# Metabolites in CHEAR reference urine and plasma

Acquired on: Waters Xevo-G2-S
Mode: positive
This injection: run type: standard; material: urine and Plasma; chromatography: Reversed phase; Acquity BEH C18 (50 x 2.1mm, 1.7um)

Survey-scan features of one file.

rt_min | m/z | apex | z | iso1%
2.92 | 339.343 | 3.8e2 | - | -
2.92 | 185.955 | 3.8e2 | - | -
2.92 | 501.773 | 3.5e2 | - | -
2.92 | 338.321 | 3.2e2 | - | -
2.92 | 708.520 | 3.2e2 | - | -
2.92 | 125.090 | 2.6e2 | - | -
2.92 | 120.017 | 2.6e2 | - | -
2.92 | 158.154 | 2.5e2 | - | -
2.92 | 708.496 | 2.1e2 | - | -
2.94 | 109.523 | 6.6e2 | - | -
2.94 | 92.966 | 6.4e2 | - | -
2.94 | 611.626 | 6.3e2 | - | -
2.94 | 432.279 | 6.0e2 | - | -
2.94 | 165.986 | 5.2e2 | - | -
2.94 | 557.286 | 4.8e2 | - | -
2.94 | 134.068 | 4.6e2 | - | -
2.94 | 178.990 | 4.5e2 | - | -
2.94 | 207.169 | 4.4e2 | - | -
2.94 | 470.766 | 4.1e2 | - | -
2.94 | 194.107 | 3.6e2 | - | -
2.94 | 339.874 | 3.5e2 | - | -
2.94 | 365.869 | 3.3e2 | - | -
2.94 | 186.968 | 3.0e2 | - | -
2.94 | 213.976 | 2.6e2 | - | -
2.94 | 195.117 | 2.5e2 | - | -
2.96 | 285.892 | 7.0e2 | - | -
2.96 | 328.224 | 5.5e2 | - | -
2.96 | 537.508 | 5.0e2 | - | -
2.96 | 291.885 | 4.9e2 | - | -
2.96 | 358.197 | 4.9e2 | - | -
2.96 | 430.404 | 4.6e2 | - | -
2.96 | 133.991 | 4.5e2 | - | -
2.96 | 336.868 | 4.5e2 | - | -
2.96 | 144.104 | 4.4e2 | - | -
2.96 | 432.285 | 4.2e2 | - | -
2.96 | 181.984 | 4.1e2 | - | -
2.96 | 537.563 | 4.1e2 | 1 | 55
2.96 | 224.991 | 4.1e2 | - | -
2.96 | 520.336 | 4.1e2 | - | -
2.96 | 386.855 | 3.9e2 | - | -
2.96 | 362.821 | 3.9e2 | - | -
2.96 | 320.900 | 2.7e2 | - | -
2.96 | 538.520 | 2.6e2 | - | -
2.96 | 109.071 | 2.4e2 | - | -
2.97 | 360.838 | 6.1e2 | - | -
2.97 | 195.988 | 5.7e2 | - | -
2.97 | 229.906 | 5.6e2 | - | -
2.97 | 213.109 | 5.2e2 | - | -
2.97 | 133.922 | 4.4e2 | - | -
2.97 | 336.308 | 3.9e2 | - | -
2.97 | 213.988 | 3.6e2 | - | -
2.97 | 472.777 | 3.5e2 | - | -
2.97 | 130.063 | 2.9e2 | - | -
2.97 | 109.527 | 2.9e2 | - | -
2.97 | 166.096 | 2.1e2 | - | -
2.99 | 143.968 | 7.7e2 | - | -
2.99 | 171.962 | 5.1e2 | - | -
2.99 | 232.961 | 4.4e2 | - | -
2.99 | 133.932 | 4.1e2 | - | -
2.99 | 565.546 | 3.3e2 | - | -
2.99 | 436.337 | 2.5e2 | - | -
3.01 | 131.923 | 5.3e2 | - | -
3.01 | 149.083 | 4.7e2 | - | -
3.01 | 448.383 | 4.1e2 | - | -
3.01 | 405.828 | 3.7e2 | - | -
3.01 | 522.745 | 2.1e2 | - | -
3.02 | 114.065 | 7.1e2 | - | -
3.02 | 583.605 | 6.8e2 | - | -
3.02 | 473.394 | 4.9e2 | - | -
3.02 | 523.851 | 4.8e2 | - | -
3.02 | 344.212 | 2.9e2 | - | -
3.02 | 388.197 | 2.0e2 | - | -
3.04 | 285.888 | 5.0e2 | - | -
3.04 | 416.295 | 4.6e2 | - | -
3.04 | 470.789 | 4.4e2 | - | -
3.04 | 235.945 | 4.2e2 | - | -
3.04 | 388.216 | 3.8e2 | - | -
3.04 | 336.954 | 3.3e2 | - | -
3.06 | 140.992 | 7.6e2 | - | -
3.06 | 289.889 | 7.5e2 | - | -
3.06 | 108.071 | 6.1e2 | - | -
3.06 | 504.339 | 6.0e2 | - | -
3.06 | 566.569 | 4.6e2 | - | -
3.06 | 449.377 | 2.5e2 | - | -
3.08 | 399.246 | 7.2e2 | - | -
3.08 | 283.911 | 4.8e2 | - | -
3.08 | 328.213 | 3.4e2 | - | -
3.08 | 360.171 | 3.0e2 | - | -
3.08 | 322.878 | 2.9e2 | - | -
3.08 | 426.860 | 1.7e2 | - | -
3.09 | 339.347 | 5.0e2 | - | -
3.09 | 372.271 | 4.5e2 | - | -
3.09 | 112.515 | 4.0e2 | - | -
3.09 | 436.349 | 3.6e2 | - | -
3.09 | 370.858 | 3.3e2 | - | -
3.09 | 395.790 | 3.0e2 | - | -
3.09 | 199.180 | 2.8e2 | - | -
3.11 | 119.090 | 4.8e2 | - | -
3.11 | 149.079 | 4.7e2 | - | -
3.11 | 279.847 | 4.6e2 | - | -
3.11 | 708.493 | 3.7e2 | - | -
3.13 | 235.950 | 5.1e2 | - | -
3.13 | 329.832 | 5.0e2 | - | -
3.13 | 538.526 | 4.5e2 | - | -
3.13 | 332.332 | 4.4e2 | - | -
3.13 | 157.004 | 4.2e2 | - | -
3.13 | 308.915 | 3.6e2 | - | -
3.13 | 194.130 | 3.5e2 | - | -
3.13 | 708.525 | 3.2e2 | - | -
3.13 | 548.339 | 2.8e2 | - | -
3.13 | 360.188 | 2.5e2 | - | -
3.13 | 339.332 | 2.1e2 | - | -
3.13 | 282.290 | 1.9e2 | - | -
3.15 | 310.851 | 4.7e2 | - | -
3.15 | 708.509 | 4.4e2 | - | -
3.15 | 107.065 | 4.4e2 | - | -
3.15 | 339.358 | 3.3e2 | - | -
3.15 | 709.526 | 2.4e2 | - | -
3.16 | 112.025 | 7.0e2 | - | -
3.16 | 611.644 | 5.7e2 | - | -
3.16 | 370.850 | 4.8e2 | - | -
3.16 | 138.495 | 3.8e2 | - | -
3.16 | 388.204 | 3.0e2 | - | -
3.16 | 162.111 | 2.9e2 | - | -
3.16 | 97.077 | 2.7e2 | - | -
3.16 | 291.917 | 2.3e2 | - | -
3.16 | 225.132 | 2.2e2 | - | -
3.16 | 416.303 | 2.0e2 | - | -
3.16 | 140.012 | 1.9e2 | - | -
3.18 | 432.267 | 4.1e2 | - | -
3.18 | 388.222 | 4.0e2 | - | -
3.18 | 282.276 | 4.0e2 | - | -
3.18 | 238.946 | 3.5e2 | - | -
3.18 | 432.296 | 3.5e2 | - | -
3.18 | 362.828 | 2.7e2 | - | -
3.20 | 182.189 | 5.4e2 | - | -
3.20 | 460.316 | 4.7e2 | - | -
3.20 | 171.159 | 4.5e2 | - | -
3.20 | 375.896 | 4.3e2 | - | -
3.20 | 335.870 | 3.8e2 | - | -
3.20 | 360.827 | 3.4e2 | - | -
3.20 | 128.951 | 2.7e2 | - | -
3.20 | 167.016 | 2.6e2 | - | -
3.20 | 88.508 | 2.0e2 | - | -
3.20 | 154.971 | 1.6e2 | - | -
3.22 | 523.856 | 6.4e2 | - | -
3.22 | 416.288 | 5.5e2 | - | -
3.22 | 96.962 | 4.0e2 | - | -
3.22 | 436.339 | 3.2e2 | - | -
3.22 | 228.196 | 2.4e2 | - | -
3.22 | 387.813 | 1.6e2 | - | -
3.23 | 236.937 | 6.2e2 | - | -
3.23 | 289.893 | 5.9e2 | - | -
3.23 | 375.874 | 5.2e2 | - | -
3.23 | 116.107 | 3.6e2 | - | -
3.23 | 358.201 | 3.5e2 | - | -
3.23 | 388.242 | 2.7e2 | - | -
3.23 | 130.082 | 2.3e2 | - | -
3.25 | 556.293 | 5.2e2 | - | -
3.25 | 199.975 | 4.9e2 | - | -
3.25 | 430.405 | 4.8e2 | - | -
3.25 | 125.984 | 4.0e2 | - | -
3.25 | 611.617 | 3.5e2 | - | -
3.25 | 165.982 | 3.1e2 | - | -
3.27 | 92.970 | 6.3e2 | - | -
3.27 | 170.094 | 5.6e2 | - | -
3.27 | 232.952 | 5.3e2 | - | -
3.27 | 145.979 | 4.7e2 | - | -
3.27 | 145.988 | 4.5e2 | - | -
3.27 | 206.033 | 4.0e2 | - | -
3.27 | 238.950 | 4.0e2 | - | -
3.27 | 181.991 | 3.9e2 | - | -
3.27 | 240.175 | 3.1e2 | - | -
3.27 | 175.961 | 2.9e2 | - | -
3.27 | 367.867 | 2.2e2 | - | -
3.27 | 126.972 | 1.9e2 | - | -
3.28 | 186.978 | 6.9e2 | - | -
3.28 | 175.953 | 4.7e2 | - | -
3.28 | 339.344 | 3.9e2 | - | -
3.28 | 96.958 | 3.9e2 | - | -
3.28 | 147.984 | 3.9e2 | - | -
3.28 | 131.163 | 3.9e2 | - | -
3.28 | 208.105 | 3.1e2 | - | -
3.30 | 118.121 | 6.1e2 | - | -
3.30 | 285.895 | 5.2e2 | - | -
3.30 | 283.177 | 4.6e2 | - | -
3.30 | 196.006 | 3.2e2 | - | -
3.30 | 338.868 | 2.4e2 | - | -
3.30 | 354.290 | 2.4e2 | - | -
3.30 | 408.807 | 1.9e2 | - | -
3.32 | 134.067 | 4.5e2 | - | -
3.32 | 253.950 | 4.2e2 | - | -
3.32 | 486.795 | 3.4e2 | - | -
3.32 | 430.396 | 2.7e2 | - | -
3.32 | 484.814 | 2.6e2 | - | -
3.33 | 252.216 | 7.4e2 | - | -
3.33 | 239.149 | 6.3e2 | - | -
3.33 | 118.124 | 4.4e2 | - | -
3.33 | 308.916 | 4.0e2 | - | -
3.33 | 160.963 | 3.8e2 | - | -
